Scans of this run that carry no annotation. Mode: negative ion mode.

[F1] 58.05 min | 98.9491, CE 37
• 82.954 <4>
• 98.949 <100>

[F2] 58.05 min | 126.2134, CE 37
• 58.027 <20>
• 64.342 <20>
• 71.856 <84>
• 107.918 <25>
• 126.215 <100>

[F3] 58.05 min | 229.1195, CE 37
• 51.868 <49>
• 55.474 <51>
• 56.311 <48>
• 85.030 <100>
• 87.024 <51>
• 95.352 <49>
• 111.161 <52>
• 197.476 <52>
• 229.121 <96>

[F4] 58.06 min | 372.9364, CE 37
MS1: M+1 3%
• 50.376 <1>
• 52.495 <1>
• 70.830 <11>
• 89.343 <1>
• 125.257 <1>
• 126.905 <100>
• 148.965 <2>
• 188.455 <1>
• 246.668 <2>
• 317.626 <1>

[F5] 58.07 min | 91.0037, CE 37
• 50.024 <71>
• 66.203 <63>
• 68.081 <71>
• 72.636 <67>
• 72.698 <100>

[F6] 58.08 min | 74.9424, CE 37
• 72.993 <100>

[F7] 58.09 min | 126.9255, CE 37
• 126.905 <100>

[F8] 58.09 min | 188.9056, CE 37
• 64.957 <16>
• 71.247 <73>
• 97.384 <18>
• 129.713 <14>
• 174.890 <100>

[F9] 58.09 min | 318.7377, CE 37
• 119.021 <8>
• 126.905 <9>
• 255.857 <9>
• 318.738 <100>

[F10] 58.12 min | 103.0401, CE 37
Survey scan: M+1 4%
• 59.014 <100>
• 89.887 <5>
• 103.040 <11>

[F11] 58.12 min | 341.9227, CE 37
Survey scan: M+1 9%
• 51.436 <2>
• 73.475 <2>
• 86.478 <2>
• 109.607 <2>
• 123.745 <2>
• 126.905 <100>
• 174.840 <2>

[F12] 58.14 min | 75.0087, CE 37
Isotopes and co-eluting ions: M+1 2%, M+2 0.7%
• 72.993 <6>
• 75.009 <100>

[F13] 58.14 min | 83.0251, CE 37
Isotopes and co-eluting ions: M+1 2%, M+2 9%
• 50.920 <5>
• 67.769 <5>
• 72.408 <6>
• 79.588 <4>
• 83.025 <100>

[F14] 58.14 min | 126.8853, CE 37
• 126.905 <100>
• 127.052 <1>

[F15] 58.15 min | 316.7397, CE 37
• 126.905 <23>
• 257.711 <3>
• 276.730 <3>
• 316.739 <100>

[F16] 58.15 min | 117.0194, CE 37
• 73.030 <100>
• 83.089 <17>
• 99.926 <22>
• 117.021 <38>

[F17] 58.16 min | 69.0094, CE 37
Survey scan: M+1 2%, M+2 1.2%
• 54.504 <13>
• 60.462 <13>
• 69.009 <100>

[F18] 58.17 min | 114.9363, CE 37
• 53.246 <4>
• 72.414 <8>
• 72.417 <5>
• 75.697 <4>
• 82.136 <5>
• 114.936 <100>

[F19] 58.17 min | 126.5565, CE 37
• 126.905 <100>
• 127.048 <1>

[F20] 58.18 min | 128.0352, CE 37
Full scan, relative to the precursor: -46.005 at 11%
• 66.374 <27>
• 72.425 <47>
• 72.970 <26>
• 123.058 <35>
• 128.036 <100>

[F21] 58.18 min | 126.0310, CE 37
• 117.114 <100>

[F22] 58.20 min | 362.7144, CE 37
• 72.139 <19>
• 80.151 <9>
• 109.641 <9>
• 116.181 <10>
• 126.905 <84>
• 252.081 <10>
• 330.644 <11>
• 362.716 <100>

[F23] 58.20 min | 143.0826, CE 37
• 64.110 <100>
• 77.879 <99>
• 82.011 <100>
• 92.072 <97>

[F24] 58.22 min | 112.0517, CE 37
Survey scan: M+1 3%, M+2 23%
• 63.695 <12>
• 74.341 <12>
• 83.996 <12>
• 98.160 <13>
• 112.052 <100>

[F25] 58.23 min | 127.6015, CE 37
• 73.956 <100>
• 102.872 <94>

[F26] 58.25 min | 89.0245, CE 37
• 55.047 <27>
• 62.891 <26>
• 71.684 <100>
• 71.688 <29>
• 85.519 <25>
• 89.024 <49>

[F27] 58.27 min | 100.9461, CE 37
• 71.483 <1>
• 84.951 <5>
• 100.946 <100>

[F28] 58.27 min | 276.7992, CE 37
• 126.905 <100>
• 276.800 <76>

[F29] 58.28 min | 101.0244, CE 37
• 84.951 <100>

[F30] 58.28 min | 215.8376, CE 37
• 89.896 <3>
• 117.886 <3>
• 126.905 <72>
• 215.838 <100>

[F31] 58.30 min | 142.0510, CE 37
• 87.991 <100>

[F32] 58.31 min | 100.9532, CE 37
• 84.951 <100>

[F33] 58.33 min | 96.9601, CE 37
• 54.250 <4>
• 54.672 <4>
• 55.204 <5>
• 72.403 <6>
• 72.407 <5>
• 96.960 <100>

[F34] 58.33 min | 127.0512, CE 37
• 126.905 <100>

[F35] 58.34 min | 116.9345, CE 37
• 72.974 <12>
• 73.030 <52>
• 116.935 <100>

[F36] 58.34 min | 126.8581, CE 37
• 126.905 <100>
• 127.049 <1>

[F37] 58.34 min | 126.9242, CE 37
• 126.905 <100>
• 127.050 <1>

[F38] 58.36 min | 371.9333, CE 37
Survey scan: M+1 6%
• 126.905 <100>

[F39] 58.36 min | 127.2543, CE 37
• 126.905 <100>
• 127.051 <1>

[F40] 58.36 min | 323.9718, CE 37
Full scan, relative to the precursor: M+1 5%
• 55.816 <5>
• 62.594 <6>
• 126.905 <100>

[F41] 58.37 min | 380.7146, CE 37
• 126.905 <100>
• 380.715 <10>

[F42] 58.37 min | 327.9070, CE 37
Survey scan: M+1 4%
• 126.905 <100>

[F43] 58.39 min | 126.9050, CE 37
• 126.905 <100>

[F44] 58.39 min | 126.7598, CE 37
• 126.905 <100>

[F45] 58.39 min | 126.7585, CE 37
• 126.905 <100>
• 127.049 <1>

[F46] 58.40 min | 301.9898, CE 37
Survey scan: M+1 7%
• 51.430 <7>
• 63.217 <9>
• 63.512 <8>
• 71.638 <9>
• 71.641 <20>
• 74.072 <8>
• 75.334 <8>
• 98.835 <8>
• 111.794 <8>
• 112.687 <8>
• 126.905 <100>
• 139.209 <8>
• 142.667 <8>
• 206.091 <8>

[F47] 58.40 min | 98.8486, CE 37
• 82.954 <100>

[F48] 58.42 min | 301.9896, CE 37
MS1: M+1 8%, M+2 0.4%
• 102.056 <3>
• 126.905 <100>
• 174.077 <2>

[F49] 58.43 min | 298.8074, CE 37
• 60.234 <22>
• 77.342 <31>
• 126.905 <100>
• 127.426 <29>

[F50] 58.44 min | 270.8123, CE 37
• 72.410 <2>
• 126.905 <100>

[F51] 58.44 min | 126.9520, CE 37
• 126.905 <100>
• 127.050 <1>

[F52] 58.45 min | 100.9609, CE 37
• 84.951 <100>

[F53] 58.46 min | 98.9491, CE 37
• 82.954 <5>
• 98.949 <100>

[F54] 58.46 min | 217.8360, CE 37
• 58.299 <6>
• 109.454 <6>
• 126.642 <5>
• 126.905 <67>
• 180.804 <5>
• 217.836 <100>

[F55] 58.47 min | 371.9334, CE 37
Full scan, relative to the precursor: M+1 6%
• 53.475 <2>
• 54.159 <2>
• 58.640 <2>
• 65.176 <1>
• 93.454 <2>
• 126.905 <100>
• 143.103 <2>
• 230.671 <2>
• 237.015 <2>
• 271.346 <2>

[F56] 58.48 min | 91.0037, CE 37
• 53.710 <16>
• 70.830 <100>

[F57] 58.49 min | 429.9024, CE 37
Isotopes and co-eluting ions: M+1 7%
• 63.472 <5>
• 63.489 <4>
• 72.568 <7>
• 126.905 <100>
• 193.112 <6>

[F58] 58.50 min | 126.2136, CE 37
• 72.242 <42>
• 72.698 <61>
• 89.417 <43>
• 90.432 <43>
• 101.371 <49>
• 126.216 <100>

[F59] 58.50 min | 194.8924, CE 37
• 61.689 <7>
• 99.863 <7>
• 126.905 <100>
• 150.293 <7>

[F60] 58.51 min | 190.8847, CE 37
• 71.051 <4>
• 135.125 <4>
• 174.890 <42>
• 190.885 <100>

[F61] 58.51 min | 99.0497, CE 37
• 82.954 <100>

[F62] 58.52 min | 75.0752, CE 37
• 72.993 <100>

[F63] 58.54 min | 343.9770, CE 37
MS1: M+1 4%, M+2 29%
• 98.949 <100>
• 99.003 <7>
• 118.003 <7>
• 177.219 <6>
• 188.025 <7>

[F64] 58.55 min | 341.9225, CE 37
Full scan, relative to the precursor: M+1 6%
• 51.792 <2>
• 58.658 <3>
• 64.349 <3>
• 68.129 <2>
• 105.832 <3>
• 126.905 <100>
• 206.184 <3>
• 272.096 <2>

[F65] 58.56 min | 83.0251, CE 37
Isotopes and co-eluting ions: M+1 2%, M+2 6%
• 71.668 <27>
• 73.338 <6>
• 77.163 <6>
• 83.025 <100>

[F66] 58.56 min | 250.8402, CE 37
• 50.834 <4>
• 55.292 <5>
• 55.670 <5>
• 77.519 <5>
• 100.946 <100>
• 130.445 <4>
• 250.840 <10>

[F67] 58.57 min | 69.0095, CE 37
• 56.779 <17>
• 67.330 <18>
• 69.009 <100>

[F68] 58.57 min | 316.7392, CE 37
• 51.096 <4>
• 65.296 <3>
• 72.611 <5>
• 122.454 <4>
• 126.905 <26>
• 129.342 <4>
• 217.854 <4>
• 221.589 <4>
• 316.740 <100>

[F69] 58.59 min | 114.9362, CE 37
• 62.021 <4>
• 64.132 <4>
• 71.244 <21>
• 71.248 <8>
• 72.999 <4>
• 85.300 <4>
• 114.936 <100>

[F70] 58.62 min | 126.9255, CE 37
• 126.905 <100>
• 127.049 <1>

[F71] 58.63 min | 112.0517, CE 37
• 72.409 <19>
• 78.130 <8>
• 95.692 <9>
• 112.052 <100>

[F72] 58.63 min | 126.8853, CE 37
• 126.905 <100>

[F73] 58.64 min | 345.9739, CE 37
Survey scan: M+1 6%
• 52.338 <15>
• 100.946 <100>
• 109.567 <15>
• 118.868 <16>
• 130.428 <13>
• 156.977 <15>

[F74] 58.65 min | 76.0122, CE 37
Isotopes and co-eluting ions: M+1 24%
• 71.875 <16>
• 71.878 <15>
• 76.012 <100>

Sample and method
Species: Mus musculus
Instrument: Thermo Q Exactive Plus Orbitrap
Study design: Primary hepatocytes from GLS2 knockout and wild-type mice were compared after a glutamine-free period and 60 min of glutamine resupply. The aim was to find metabolite features altered by GLS2 loss and to test a retention time prediction model for identifying them.
Sample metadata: treatment: 5 mM glutamine resupply after glutamine-free medium; genotype: wild type; material: primary hepatocytes; time: 60 min after glutamine; chromatography: Other; HILICpak VT50 2D column (150 mm x 2.0 mm, 5 µm particle size, Shodex, Japan)
Project: GLS2KO vs WT mouse hepatocytes
